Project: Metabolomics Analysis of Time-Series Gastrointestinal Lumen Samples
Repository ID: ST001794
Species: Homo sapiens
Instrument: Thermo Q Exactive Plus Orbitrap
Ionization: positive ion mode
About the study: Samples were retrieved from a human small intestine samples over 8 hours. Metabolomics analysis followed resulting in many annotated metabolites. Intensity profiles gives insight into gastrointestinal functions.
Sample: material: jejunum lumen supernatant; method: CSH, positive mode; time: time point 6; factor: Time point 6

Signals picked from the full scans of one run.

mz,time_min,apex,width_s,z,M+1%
278.8945,7.00,1.7e5,20,-,-
196.2194,7.00,1.1e5,3,-,-
140.0688,7.00,9.4e4,6,-,-
638.5198,7.01,5.4e5,4,1,48
1012.8252,7.01,2.2e5,4,1,83
196.1809,7.01,1.9e5,6,-,-
209.2020,7.01,1.5e5,6,-,-
158.0352,7.01,1.5e5,13,-,-
621.5389,7.01,1.4e5,3,-,-
215.1058,7.01,1.3e5,17,-,-
422.3282,7.01,1.1e5,6,-,-
160.0317,7.01,9.4e4,2,-,-
198.2372,7.01,9.3e4,17,-,-
758.2252,7.01,4.3e5,4,1,76
214.1096,7.03,3.6e5,11,-,-
645.6219,7.03,1.9e5,4,1,49
366.3745,7.03,9.9e4,5,-,-
692.8373,7.04,1.3e5,4,-,-
198.1966,7.04,1.3e5,2,-,-
352.2475,7.04,1.2e5,3,-,-
227.9563,7.04,1.1e5,3,-,-
214.0600,7.04,9.3e4,3,-,-
124.0874,7.04,8.7e4,3,-,-
198.1775,7.05,2.9e5,36,-,-
596.6000,7.05,2.5e5,5,1,43
556.8628,7.05,1.3e5,4,-,-
214.0646,7.07,1.3e5,3,-,-
164.1369,7.07,8.8e4,5,-,-
214.1130,7.08,1.7e5,14,-,-
570.5439,7.09,2.8e5,4,1,32
643.5301,7.09,1.9e5,4,1,65
196.1597,7.09,1.5e5,3,-,-
593.6198,7.09,1.4e5,3,-,-
728.4997,7.09,9.3e4,2,-,-
199.1818,7.09,8.7e4,22,-,-
638.5744,7.09,8.3e4,4,-,-
214.0611,7.10,1.0e5,4,-,-
283.2648,7.10,1.9e5,5,-,-
142.0044,7.11,3.7e5,31,-,-
214.0713,7.11,3.0e5,6,-,-
196.1808,7.11,1.7e5,3,-,-
198.1967,7.11,1.5e5,3,-,-
592.5261,7.11,1.4e5,5,-,-
594.5836,7.11,9.1e4,3,-,-
644.8508,7.11,8.3e4,3,-,-
616.5666,7.12,1.4e5,5,-,-
214.0748,7.13,4.9e5,12,-,-
155.1549,7.13,9.6e4,5,-,-
214.0679,7.15,1.8e5,11,-,-
214.1172,7.16,1.4e5,9,-,-
214.1451,7.16,5.4e5,5,-,-
196.1606,7.16,1.5e5,9,-,-
195.1866,7.16,1.3e5,6,-,-
292.2270,7.16,1.1e5,5,-,-
312.2546,7.16,8.7e4,7,-,-
230.1414,7.16,8.5e4,4,-,-
466.8868,7.17,2.1e5,168,-,-
214.0645,7.17,1.5e5,7,-,-
158.0636,7.17,8.6e4,18,-,-
213.2287,7.18,1.8e5,3,-,-
196.1797,7.18,1.6e5,5,-,-
198.1969,7.18,1.5e5,11,-,-
167.1550,7.18,1.5e5,27,-,-
383.3647,7.18,1.4e5,9,-,-
927.7298,7.19,2.3e5,5,-,-
676.8667,7.19,1.4e5,4,-,-
848.6614,7.19,1.4e5,4,1,31
198.2375,7.19,8.9e4,17,-,-
626.3507,7.20,1.3e5,4,-,-
642.5813,7.20,9.5e4,5,-,-
161.0268,7.20,8.9e4,4,-,-
928.7324,7.21,1.6e5,2,-,-
183.1945,7.21,9.7e4,2,-,-
415.2132,7.21,8.5e4,4,-,-
228.2335,7.21,8.4e4,15,-,-
447.9057,7.22,9.4e4,2,-,-
276.1999,7.22,8.4e4,11,-,-
196.1809,7.23,1.8e5,6,-,-
196.2206,7.23,1.1e5,12,-,-
836.6614,7.23,1.1e5,5,1,37
310.2388,7.24,8.6e4,10,-,-
132.1388,7.24,8.6e4,7,-,-
360.3249,7.24,8.3e4,4,-,-
490.8710,7.25,9.2e4,2,-,-
880.6878,7.26,1.5e5,5,1,62
698.2575,7.27,1.8e5,4,-,-
566.8906,7.27,9.5e4,2,-,-
744.8541,7.27,8.2e4,10,-,-
214.1508,7.28,5.4e5,5,-,-
178.1233,7.28,1.1e5,5,-,-
700.2554,7.28,1.0e5,2,-,-
196.2224,7.28,1.0e5,5,-,-
233.1229,7.28,9.6e4,3,-,-
196.1210,7.28,9.5e4,7,-,-
196.1801,7.29,1.7e5,13,-,-
868.6875,7.29,1.0e5,2,-,-
805.5534,7.29,1.0e5,4,-,-
215.1058,7.30,1.1e5,6,-,-
297.2631,7.31,1.2e5,6,-,-
172.1339,7.31,9.4e4,2,-,-
214.1448,7.32,5.5e5,7,-,-
214.1062,7.32,5.0e5,35,-,-
142.1596,7.32,1.2e5,5,-,-
383.3647,7.32,1.3e5,7,-,-
140.9974,7.32,1.0e5,4,-,-
695.7247,7.32,8.3e4,2,-,-
332.2210,7.32,8.1e4,4,-,-
680.7053,7.33,1.3e5,4,1,70
284.9113,7.33,1.2e5,3,-,-
198.1776,7.34,2.8e5,24,-,-
196.1189,7.34,1.1e5,11,-,-
448.3517,7.34,1.0e5,4,-,-
214.9578,7.35,2.0e5,14,-,-
694.6005,7.35,1.6e5,4,1,29
593.6002,7.35,3.9e5,5,1,43
671.5250,7.35,3.2e5,4,1,39
529.4635,7.35,2.2e5,4,1,42
666.5697,7.35,2.0e5,4,1,54
159.0272,7.35,1.3e5,22,-,-
638.6582,7.35,1.2e5,4,-,-
615.5825,7.36,2.4e5,5,1,42
694.7205,7.36,1.6e5,4,-,-
198.9576,7.36,8.4e4,20,-,-
196.1809,7.38,1.7e5,13,-,-
198.2357,7.38,9.1e4,7,-,-
157.0841,7.38,8.4e4,10,-,-
140.0688,7.39,1.2e5,4,-,-
213.2330,7.39,9.2e4,4,-,-
199.1835,7.39,8.8e4,5,-,-
228.1971,7.39,8.1e4,18,-,-
676.8671,7.41,1.4e5,2,-,-
214.1199,7.41,1.2e5,2,-,-
281.2682,7.41,1.0e5,4,-,-
401.3753,7.41,8.4e4,9,-,-
667.5301,7.41,2.6e5,4,1,39
213.2284,7.41,2.0e5,9,-,-
214.0644,7.41,1.8e5,7,-,-
369.3526,7.41,1.5e5,4,-,-
198.1967,7.41,1.3e5,6,-,-
140.9979,7.41,9.6e4,7,-,-
588.8217,7.41,8.5e4,12,-,-
304.2624,7.42,1.1e5,7,-,-
158.0200,7.42,1.0e5,3,-,-
449.1559,7.42,9.3e4,5,-,-
600.8478,7.42,8.9e4,2,-,-
662.5745,7.42,8.7e4,3,-,-
260.0947,7.42,8.6e4,13,-,-
237.0770,7.43,1.4e5,10,-,-
214.1131,7.44,2.1e5,5,-,-
125.9867,7.44,1.0e5,5,-,-
159.0271,7.45,1.2e5,5,-,-
492.8856,7.45,1.0e5,2,-,-
292.2271,7.45,9.6e4,8,-,-
469.3304,7.47,1.2e5,2,-,-
153.1392,7.48,2.2e5,85,-,-
359.3283,7.48,1.1e5,5,-,-
196.1213,7.48,9.2e4,9,-,-
592.8333,7.48,8.5e4,4,-,-
682.8094,7.48,8.1e4,7,-,-
704.6186,7.48,2.0e5,2,1,25
414.8698,7.48,1.3e5,6,-,-
354.8959,7.49,1.3e5,5,-,-
422.3281,7.49,1.1e5,8,-,-
198.1775,7.50,3.2e5,9,-,-
196.2207,7.50,1.1e5,16,-,-
140.9976,7.51,1.0e5,8,-,-
196.1195,7.51,1.0e5,21,-,-
206.8944,7.51,9.1e4,11,-,-
534.4534,7.51,8.5e4,8,-,-
158.0216,7.52,9.9e4,3,-,-
209.2021,7.53,1.3e5,7,-,-
158.0200,7.53,1.2e5,3,-,-
718.8553,7.53,1.0e5,2,-,-
214.0567,7.53,1.0e5,4,-,-
712.8379,7.53,8.2e4,3,-,-
815.7028,7.54,1.5e5,4,1,59
196.1620,7.54,1.4e5,28,-,-
352.2474,7.54,1.1e5,6,-,-
378.2993,7.54,1.1e5,7,-,-
666.8387,7.54,9.9e4,3,-,-
353.2676,7.54,9.9e4,3,-,-
214.1166,7.54,1.5e5,2,-,-
132.1388,7.54,8.3e4,34,-,-
160.0150,7.55,9.3e4,4,-,-
304.8957,7.56,9.4e4,13,-,-
220.1683,7.56,9.0e4,3,-,-
197.1682,7.57,9.4e4,17,-,-
490.8713,7.58,1.1e5,3,-,-
859.6464,7.58,5.3e5,5,1,58
850.6780,7.58,2.3e5,5,1,51
462.8750,7.58,1.0e5,3,-,-
894.7045,7.58,9.4e4,5,-,-
198.2387,7.58,9.3e4,3,-,-
854.6892,7.58,9.3e4,2,-,-
680.5844,7.58,8.1e4,4,-,-
832.2444,7.59,2.7e5,4,1,79
180.1026,7.59,1.4e5,16,-,-
122.0969,7.59,1.0e5,2,-,-
214.1512,7.60,4.3e5,6,-,-
232.1151,7.60,9.3e4,46,-,-
215.0358,7.60,9.1e4,20,-,-
157.9909,7.60,8.5e4,2,-,-
158.0199,7.62,1.3e5,4,-,-
256.0474,7.62,1.0e5,3,-,-
432.2404,7.62,9.1e4,11,-,-
214.0643,7.63,1.8e5,5,-,-
196.1599,7.63,1.6e5,28,-,-
635.5031,7.63,1.3e5,5,-,-
140.9979,7.63,9.8e4,10,-,-
576.5376,7.63,9.4e4,3,-,-
597.4669,7.63,8.7e4,4,-,-
302.1416,7.64,1.4e5,5,-,-
196.2193,7.64,1.1e5,5,-,-
308.2083,7.64,8.5e4,7,-,-
1009.8078,7.64,1.0e5,3,-,-
164.9307,7.64,9.2e4,2,-,-
198.2364,7.64,9.1e4,4,-,-
142.1232,7.64,8.5e4,7,-,-
588.8211,7.64,8.5e4,4,-,-
602.8618,7.65,1.1e5,6,-,-
626.3508,7.66,1.1e5,7,-,-
214.1201,7.67,1.3e5,5,-,-
214.0363,7.67,4.0e5,7,-,-
214.0599,7.67,1.1e5,7,-,-
214.1510,7.68,4.4e5,2,-,-
198.1969,7.68,1.5e5,5,-,-
158.0353,7.68,1.3e5,6,-,-
252.2330,7.68,9.9e4,3,-,-
412.8549,7.68,9.2e4,5,-,-
239.1495,7.69,9.4e4,5,-,-
480.8426,7.69,9.1e4,10,-,-
524.8457,7.71,1.2e5,11,-,-
121.0289,7.71,8.4e4,4,-,-
227.9562,7.72,9.4e4,35,-,-
198.1342,7.73,9.5e4,8,-,-
670.6139,7.74,2.8e5,4,1,46
214.1131,7.74,2.1e5,7,-,-
297.2630,7.74,1.3e5,6,-,-
197.1682,7.74,1.1e5,14,-,-
200.9529,7.74,8.4e4,11,-,-
648.6317,7.75,1.1e5,2,1,38
434.0187,7.75,8.6e4,6,-,-
172.1338,7.76,1.2e5,3,-,-
196.1595,7.77,1.6e5,4,-,-
622.6156,7.77,1.6e5,4,1,30
955.7610,7.77,1.1e5,4,-,-
140.9975,7.77,1.1e5,2,-,-
196.1197,7.77,1.0e5,7,-,-
706.6349,7.77,8.2e4,6,-,-
644.5976,7.77,2.4e5,5,1,54
153.1392,7.77,2.1e5,25,-,-
214.1162,7.77,1.4e5,4,-,-
159.0272,7.77,1.2e5,21,-,-
310.2389,7.77,9.1e4,14,-,-
196.1826,7.78,1.6e5,6,-,-
138.0919,7.78,1.1e5,3,-,-
462.8749,7.78,1.0e5,4,-,-
234.1162,7.78,9.3e4,4,-,-
198.1775,7.79,3.0e5,10,-,-
214.1096,7.79,2.8e5,21,-,-
213.2291,7.79,2.1e5,6,-,-
360.3252,7.80,9.5e4,3,-,-
142.9968,7.81,3.1e5,138,-,-
579.6040,7.81,1.3e5,3,-,-
343.3333,7.82,1.9e5,89,-,-
215.1059,7.82,1.1e5,16,-,-
614.5531,7.83,4.8e5,6,1,55
635.4826,7.83,3.7e5,6,1,44
643.5884,7.83,2.6e5,5,-,-
684.6311,7.83,2.4e5,5,1,50
214.9572,7.83,2.0e5,7,-,-
584.5595,7.83,1.2e5,3,-,-
1009.7864,7.84,1.8e5,6,1,65
698.6468,7.84,1.6e5,5,1,56
679.5666,7.84,1.6e5,3,1,34
140.9975,7.84,9.6e4,8,-,-
642.5854,7.85,4.8e5,6,-,-
196.2202,7.85,1.0e5,10,-,-
214.0439,7.85,9.6e4,4,-,-
312.2546,7.85,8.9e4,6,-,-
600.8482,7.87,8.6e4,12,-,-
644.8505,7.87,8.3e4,3,-,-
220.9351,7.87,2.4e5,190,-,-
772.2759,7.87,1.9e5,3,1,76
140.0687,7.87,1.1e5,6,-,-
360.3252,7.87,8.8e4,6,-,-
319.2451,7.87,8.7e4,10,-,-
210.0591,7.88,1.4e5,6,-,-
214.1062,7.90,5.1e5,33,-,-
774.2755,7.90,9.4e4,4,-,-
158.0652,7.90,8.9e4,6,-,-
196.2224,7.91,9.0e4,9,-,-
159.0272,7.92,1.4e5,19,-,-
626.3513,7.92,1.2e5,5,-,-
196.1622,7.93,1.6e5,7,-,-
692.8377,7.93,1.2e5,5,-,-
213.2326,7.93,9.8e4,5,-,-
214.0574,7.93,9.0e4,3,-,-
769.4533,7.93,2.7e5,5,1,47
157.0842,7.93,1.0e5,3,-,-
214.1164,7.94,2.0e5,12,-,-
198.9575,7.94,1.0e5,6,-,-
381.2996,7.94,1.0e5,3,-,-
198.1783,7.95,1.9e5,5,-,-
140.9977,7.95,9.8e4,6,-,-
142.0044,7.96,4.2e5,23,-,-
214.0643,7.96,1.6e5,6,-,-
178.1346,7.96,1.4e5,12,-,-
213.2294,7.97,1.8e5,4,-,-
297.2631,7.98,1.4e5,7,-,-
220.1686,7.98,9.2e4,3,-,-
195.1866,8.00,1.3e5,8,-,-
142.0043,8.01,3.8e5,23,-,-
448.3521,8.01,1.2e5,4,-,-
835.6443,8.01,1.1e5,3,-,-
196.2198,8.01,1.1e5,16,-,-
256.0473,8.01,8.3e4,9,-,-
180.1602,8.03,1.6e5,8,-,-
346.8822,8.03,1.2e5,4,-,-
214.0614,8.03,1.1e5,12,-,-
200.9529,8.03,9.9e4,15,-,-
302.1418,8.03,1.5e5,7,-,-
124.0874,8.03,1.1e5,7,-,-
602.8616,8.03,1.1e5,3,-,-
234.1161,8.03,1.0e5,3,-,-
856.7060,8.04,1.9e5,4,1,66
422.3282,8.04,1.2e5,7,-,-
877.6354,8.05,1.0e5,4,-,-
187.1269,8.05,9.9e4,4,-,-
155.1548,8.05,8.2e4,17,-,-
198.1968,8.06,1.3e5,6,-,-
215.1058,8.06,1.1e5,7,-,-
215.1515,8.06,9.1e4,24,-,-
228.2335,8.06,9.1e4,10,-,-
432.2402,8.06,8.8e4,2,-,-
199.1817,8.06,9.6e4,5,-,-
532.8587,8.07,8.8e4,3,-,-
658.6135,8.08,1.7e5,5,-,-
196.1599,8.08,1.7e5,14,-,-
619.5081,8.08,9.8e4,5,-,-
636.6317,8.08,9.7e4,3,-,-
196.2224,8.09,9.8e4,3,-,-
142.1595,8.09,1.3e5,5,-,-
140.9977,8.10,1.3e5,11,-,-
268.2280,8.10,1.0e5,3,-,-
241.2230,8.10,8.7e4,4,-,-
626.3513,8.12,1.1e5,5,-,-
906.2617,8.12,9.9e4,4,1,84
321.2607,8.14,9.8e4,3,-,-
214.0363,8.15,5.0e5,3,-,-
378.2991,8.15,1.4e5,5,-,-
592.8338,8.15,8.7e4,8,-,-
214.0679,8.15,2.7e5,14,-,-
214.1149,8.15,1.7e5,4,-,-
649.5194,8.15,1.3e5,4,1,39
369.3525,8.15,1.1e5,2,-,-
214.1095,8.16,3.3e5,10,-,-
341.3177,8.17,1.7e5,2,-,-
157.9923,8.17,8.1e4,16,-,-
227.2073,8.18,1.5e5,4,-,-
878.7087,8.18,1.3e5,4,1,81
264.9296,8.18,8.9e4,20,-,-
480.8424,8.19,9.5e4,5,-,-
379.9177,8.19,9.1e4,4,-,-
196.1810,8.21,1.6e5,5,-,-
397.3798,8.21,1.6e5,2,-,-
198.1969,8.21,1.4e5,7,-,-
304.2622,8.22,1.4e5,4,-,-
354.8959,8.24,1.1e5,5,-,-
217.0989,8.25,9.5e4,19,-,-
130.1538,8.25,8.3e4,7,-,-
213.2285,8.25,1.7e5,11,-,-
196.1598,8.25,1.5e5,7,-,-
214.1126,8.26,1.3e5,5,-,-
199.1836,8.26,9.5e4,8,-,-
647.5613,8.27,2.5e5,5,1,44
215.1058,8.27,1.2e5,28,-,-
152.0712,8.27,9.9e4,4,-,-
342.8700,8.27,9.7e4,3,-,-
252.2330,8.27,8.8e4,5,-,-
478.8454,8.28,1.6e5,6,-,-
214.9579,8.28,1.8e5,16,-,-
196.1620,8.28,1.5e5,7,-,-
178.1346,8.28,1.2e5,10,-,-
159.0272,8.31,1.5e5,20,-,-
142.0010,8.31,9.9e4,4,-,-
199.1818,8.31,8.6e4,15,-,-
158.0198,8.31,1.2e5,12,-,-
805.5524,8.31,1.2e5,5,-,-
624.8498,8.32,9.3e4,6,-,-
410.8577,8.33,1.5e5,9,-,-
198.1967,8.33,1.4e5,5,-,-
196.2195,8.33,1.1e5,13,-,-
198.2361,8.33,9.0e4,7,-,-
196.1218,8.34,9.2e4,3,-,-
196.1803,8.35,1.6e5,6,-,-
141.1392,8.35,1.0e5,20,-,-
196.2224,8.35,1.0e5,4,-,-
534.4533,8.35,8.9e4,5,-,-
198.1775,8.36,3.0e5,54,-,-
